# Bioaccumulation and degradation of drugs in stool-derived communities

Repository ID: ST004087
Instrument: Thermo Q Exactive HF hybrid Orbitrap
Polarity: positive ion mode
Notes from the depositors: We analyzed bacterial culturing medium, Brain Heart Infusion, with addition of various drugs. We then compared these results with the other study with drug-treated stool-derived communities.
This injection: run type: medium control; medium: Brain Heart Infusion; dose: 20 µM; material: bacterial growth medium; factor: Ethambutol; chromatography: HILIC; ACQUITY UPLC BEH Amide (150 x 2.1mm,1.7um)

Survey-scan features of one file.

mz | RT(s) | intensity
537.2116 | 60 | 3.5e5
398.0646 | 61 | 1.6e6
300.1918 | 61 | 1.3e6
205.0642 | 61 | 1.2e6
265.1910 | 61 | 9.3e5
386.0645 | 61 | 8.2e5
231.9903 | 61 | 7.4e5
107.0606 | 61 | 5.1e5
273.0168 | 61 | 4.2e5
253.0111 | 61 | 3.3e5
356.2180 | 61 | 3.9e6
129.1023 | 61 | 2.1e6
357.0379 | 61 | 2.0e6
154.9902 | 61 | 1.8e6
268.1180 | 61 | 5.8e5
223.1077 | 61 | 5.7e5
345.0382 | 61 | 5.7e5
371.0538 | 61 | 5.5e5
200.1645 | 61 | 3.6e5
161.0922 | 61 | 3.3e5
213.9797 | 61 | 3.2e6
433.2422 | 61 | 2.2e6
257.1496 | 61 | 2.0e6
352.1844 | 61 | 1.6e6
298.1162 | 61 | 1.5e6
157.0972 | 61 | 1.1e6
291.9936 | 61 | 1.1e6
250.9671 | 61 | 6.0e5
378.2009 | 61 | 4.6e5
291.1341 | 61 | 3.4e5
140.0706 | 62 | 2.5e6
133.1053 | 62 | 1.4e6
456.3183 | 62 | 8.6e5
243.1128 | 62 | 5.4e5
368.1585 | 62 | 4.6e5
472.3133 | 62 | 4.3e5
372.0643 | 62 | 3.6e5
374.2286 | 62 | 3.3e5
146.1176 | 62 | 2.3e6
449.2371 | 62 | 1.8e6
259.1076 | 62 | 1.1e6
144.0656 | 62 | 7.2e5
127.0868 | 62 | 3.6e5
144.1383 | 62 | 3.6e5
362.1922 | 62 | 3.4e5
277.1183 | 63 | 2.0e6
139.0502 | 63 | 1.4e6
184.0969 | 63 | 1.3e6
236.1005 | 63 | 1.0e6
128.1070 | 63 | 9.4e5
289.1757 | 63 | 8.7e5
212.1281 | 63 | 8.3e5
188.0917 | 63 | 8.3e5
274.1761 | 63 | 7.0e5
449.2162 | 63 | 4.8e5
299.1602 | 63 | 4.2e5
375.2603 | 63 | 4.1e5
390.2023 | 63 | 4.0e5
239.1005 | 63 | 3.8e5
198.0752 | 63 | 3.6e5
419.3155 | 63 | 3.4e5
197.0923 | 63 | 3.4e6
345.1657 | 63 | 1.0e6
228.0867 | 63 | 8.2e5
217.1182 | 63 | 7.1e5
141.0852 | 63 | 5.6e5
465.1072 | 63 | 5.0e5
165.1023 | 63 | 4.9e5
197.0380 | 63 | 4.3e5
277.0855 | 63 | 3.8e5
279.0832 | 63 | 3.4e5
245.1496 | 63 | 2.4e6
154.0863 | 63 | 1.7e6
522.1650 | 63 | 4.6e5
648.3272 | 63 | 4.5e5
450.2406 | 63 | 4.3e5
205.0972 | 63 | 4.1e5
465.2111 | 63 | 3.9e5
440.2142 | 64 | 1.1e6
154.0499 | 64 | 5.2e5
283.1290 | 64 | 4.3e5
507.1175 | 64 | 1.8e6
363.0749 | 64 | 9.1e5
183.0765 | 64 | 3.5e5
322.0485 | 65 | 3.8e6
229.1333 | 65 | 3.3e6
163.1230 | 65 | 3.3e6
453.1980 | 65 | 3.0e6
257.1859 | 65 | 2.5e6
249.0845 | 65 | 1.3e6
473.2606 | 65 | 5.0e5
193.1336 | 65 | 3.9e5
198.1237 | 65 | 3.3e6
186.1237 | 65 | 1.9e6
138.0914 | 65 | 8.9e5
541.1049 | 65 | 8.0e5
222.0795 | 65 | 6.3e5
158.1289 | 65 | 6.1e5
240.1342 | 65 | 5.4e5
281.0220 | 65 | 4.4e5
359.0360 | 65 | 3.6e5
472.1862 | 65 | 3.3e5
229.0641 | 65 | 7.3e5
460.1805 | 65 | 7.1e5
232.0830 | 65 | 6.6e5
268.0727 | 65 | 4.6e5
333.2021 | 65 | 3.4e5
261.0904 | 66 | 2.9e6
438.1984 | 66 | 2.3e6
356.0362 | 66 | 6.6e5
214.1074 | 66 | 6.1e5
235.0883 | 66 | 4.0e5
492.1179 | 66 | 8.3e5
509.1334 | 66 | 5.2e5
281.1077 | 66 | 3.7e5
275.1966 | 67 | 2.2e6
234.0849 | 67 | 3.2e6
229.1184 | 67 | 4.7e6
248.1007 | 67 | 1.9e6
152.0706 | 67 | 1.4e6
526.1054 | 67 | 7.9e5
105.0661 | 67 | 6.8e5
136.0428 | 67 | 6.3e5
243.0798 | 67 | 3.6e5
74.0970 | 68 | 4.2e6
247.1111 | 68 | 2.5e6
253.1181 | 68 | 8.7e5
213.1002 | 68 | 7.0e5
84.0448 | 68 | 6.7e5
198.0874 | 68 | 5.3e5
190.0975 | 68 | 4.2e5
158.0812 | 68 | 4.1e6
153.0659 | 68 | 2.4e6
176.0918 | 68 | 1.1e6
324.0642 | 68 | 1.0e6
193.0584 | 68 | 1.0e6
129.0660 | 68 | 1.0e6
116.1072 | 68 | 8.5e5
181.0794 | 68 | 7.7e5
494.1339 | 68 | 6.0e5
404.1540 | 68 | 5.2e5
72.0449 | 68 | 4.4e5
371.2289 | 68 | 3.3e5
287.1966 | 69 | 3.4e6
227.1217 | 69 | 2.0e6
258.1336 | 69 | 6.8e5
289.1547 | 69 | 3.6e5
264.0745 | 69 | 3.3e5
477.1181 | 70 | 7.1e5
487.2303 | 70 | 4.6e5
312.0278 | 70 | 1.1e6
423.1989 | 70 | 8.5e5
251.1755 | 70 | 6.7e5
445.1808 | 70 | 4.5e5
509.2123 | 70 | 4.4e5
311.1964 | 70 | 4.2e5
210.1238 | 70 | 3.7e5
315.1699 | 70 | 3.5e5
267.0775 | 70 | 3.4e6
166.0975 | 70 | 3.3e6
138.1107 | 70 | 3.1e6
215.1179 | 70 | 2.1e6
100.0396 | 70 | 1.5e6
260.1057 | 70 | 1.4e6
233.1132 | 70 | 1.1e6
307.0488 | 70 | 1.0e6
283.0513 | 70 | 9.7e5
128.1071 | 70 | 9.1e5
150.1107 | 70 | 8.5e5
271.1765 | 70 | 8.0e5
213.0871 | 70 | 7.7e5
61.2732 | 70 | 6.0e5
288.2000 | 70 | 5.6e5
303.1485 | 70 | 4.6e5
61.2742 | 70 | 4.5e5
117.0660 | 70 | 4.1e5
81.0174 | 71 | 3.5e6
489.1834 | 71 | 3.4e5
227.0851 | 72 | 3.7e5
60.0449 | 72 | 2.5e6
139.1230 | 72 | 1.2e6
156.1132 | 72 | 1.0e6
328.9155 | 72 | 3.5e5
207.1492 | 72 | 3.4e5
282.1197 | 72 | 4.6e6
177.1387 | 72 | 5.6e5
295.1110 | 72 | 5.4e5
298.1163 | 73 | 4.3e6
293.1131 | 73 | 2.8e6
263.1238 | 73 | 1.5e6
321.1922 | 73 | 1.3e6
250.1162 | 73 | 9.4e5
214.1338 | 73 | 8.3e5
302.1331 | 73 | 7.3e5
278.1407 | 73 | 4.8e5
281.1860 | 73 | 4.4e5
278.1863 | 73 | 4.4e5
182.0925 | 73 | 3.8e5
284.1031 | 73 | 3.5e5
222.0874 | 73 | 5.9e5
